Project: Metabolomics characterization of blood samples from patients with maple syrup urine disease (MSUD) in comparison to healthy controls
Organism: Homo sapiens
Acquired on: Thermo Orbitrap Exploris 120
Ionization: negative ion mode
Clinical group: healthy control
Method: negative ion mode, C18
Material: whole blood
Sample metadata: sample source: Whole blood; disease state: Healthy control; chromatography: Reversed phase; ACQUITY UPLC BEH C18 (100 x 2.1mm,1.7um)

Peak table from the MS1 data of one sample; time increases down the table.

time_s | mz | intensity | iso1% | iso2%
166 | 794.4979 | 2.1e5 | - | -
166 | 368.3614 | 1.2e5 | - | -
166 | 619.4175 | 1.1e5 | - | -
166 | 698.4849 | 1.1e5 | - | -
166 | 435.3481 | 9.9e4 | - | -
166 | 168.9894 | 7.5e4 | - | -
166 | 782.4976 | 7.5e4 | - | -
167 | 671.4659 | 7.5e5 | - | -
167 | 388.2925 | 5.1e5 | - | -
167 | 785.5166 | 1.4e5 | - | -
167 | 756.4822 | 1.0e5 | - | -
167 | 727.4558 | 6.9e4 | - | -
167 | 851.5399 | 6.0e4 | - | -
167 | 120.0316 | 4.5e5 | - | -
167 | 344.2851 | 2.3e5 | - | -
167 | 847.5819 | 1.5e5 | - | -
167 | 383.1896 | 1.4e5 | - | -
167 | 839.5271 | 1.4e5 | - | -
167 | 595.5128 | 8.6e4 | - | -
167 | 171.0298 | 8.0e4 | - | -
167 | 223.0200 | 7.4e4 | - | -
167 | 876.5888 | 5.8e4 | - | -
167 | 115.0401 | 5.5e4 | - | -
167 | 794.5475 | 5.3e4 | - | -
167 | 203.0860 | 5.1e4 | - | -
167 | 831.5227 | 5.1e5 | 53 | 21
167 | 166.9937 | 3.7e5 | - | -
167 | 381.2412 | 2.8e5 | - | -
167 | 572.3724 | 1.7e5 | 45 | -
167 | 433.3326 | 1.5e5 | - | -
167 | 630.4139 | 1.5e5 | - | -
167 | 549.4527 | 1.5e5 | - | -
167 | 795.5016 | 1.4e5 | - | -
167 | 119.0350 | 1.3e5 | - | -
167 | 589.5176 | 1.3e5 | - | -
167 | 145.0268 | 1.2e5 | - | -
167 | 147.0187 | 1.1e5 | - | -
167 | 555.4418 | 1.1e5 | - | -
167 | 460.2240 | 8.2e4 | - | -
167 | 368.2417 | 7.3e4 | - | -
167 | 828.5402 | 6.4e4 | - | -
167 | 173.9548 | 6.1e4 | - | -
168 | 70.8163 | 7.5e5 | - | -
168 | 834.5508 | 5.3e5 | 52 | -
168 | 367.3581 | 4.7e5 | - | -
168 | 672.4693 | 3.9e5 | - | -
168 | 629.5550 | 3.8e5 | 37 | -
168 | 493.3536 | 3.2e5 | 39 | -
168 | 351.2516 | 2.7e5 | - | -
168 | 343.2854 | 2.4e5 | - | -
168 | 93.8458 | 1.6e5 | - | -
168 | 70.8156 | 1.6e5 | - | -
168 | 71.0671 | 1.4e5 | - | -
168 | 730.4670 | 1.4e5 | - | -
168 | 800.5087 | 1.3e5 | 51 | -
168 | 926.6104 | 1.2e5 | - | -
168 | 117.0194 | 1.1e5 | - | -
168 | 687.5788 | 8.9e4 | - | -
168 | 826.5236 | 8.6e4 | - | -
168 | 930.5692 | 6.9e4 | - | -
168 | 820.5623 | 6.9e4 | - | -
168 | 157.0870 | 6.5e4 | - | -
168 | 729.6256 | 1.3e5 | 60 | -
168 | 459.2261 | 1.3e5 | - | -
168 | 118.0159 | 1.3e5 | - | -
168 | 743.5986 | 1.2e5 | - | -
168 | 479.3375 | 1.2e5 | - | -
168 | 615.5390 | 1.1e5 | - | -
168 | 770.5694 | 8.5e4 | - | -
168 | 771.4810 | 7.0e4 | - | -
168 | 394.3774 | 6.1e4 | - | -
168 | 550.3517 | 2.0e5 | 30 | -
168 | 286.2723 | 1.1e5 | - | -
168 | 298.2836 | 1.0e5 | - | -
168 | 82.0285 | 8.7e4 | - | -
168 | 641.5729 | 8.5e4 | - | -
168 | 666.4359 | 7.5e4 | - | -
168 | 119.0237 | 6.8e4 | - | -
168 | 82.5048 | 6.4e4 | - | -
168 | 875.5844 | 2.1e5 | - | -
168 | 539.5046 | 1.9e5 | - | -
168 | 774.5201 | 1.8e5 | - | -
168 | 553.3746 | 9.0e4 | - | -
168 | 168.9894 | 7.7e4 | - | -
168 | 453.3951 | 6.5e4 | - | -
168 | 579.4995 | 5.3e4 | - | -
168 | 723.5173 | 5.2e4 | - | -
168 | 785.4805 | 5.0e4 | - | -
169 | 778.5771 | 7.3e5 | - | -
169 | 417.3222 | 5.3e5 | 26 | -
169 | 852.5760 | 4.8e5 | - | -
169 | 744.4825 | 2.8e5 | - | -
169 | 858.5491 | 2.6e5 | - | -
169 | 403.3053 | 1.6e5 | - | -
169 | 103.0245 | 6.8e4 | - | -
169 | 147.0470 | 6.6e4 | - | -
169 | 771.5712 | 5.5e4 | - | -
169 | 227.0741 | 5.5e4 | - | -
169 | 79.6141 | 1.6e5 | - | -
169 | 860.5645 | 1.3e5 | - | -
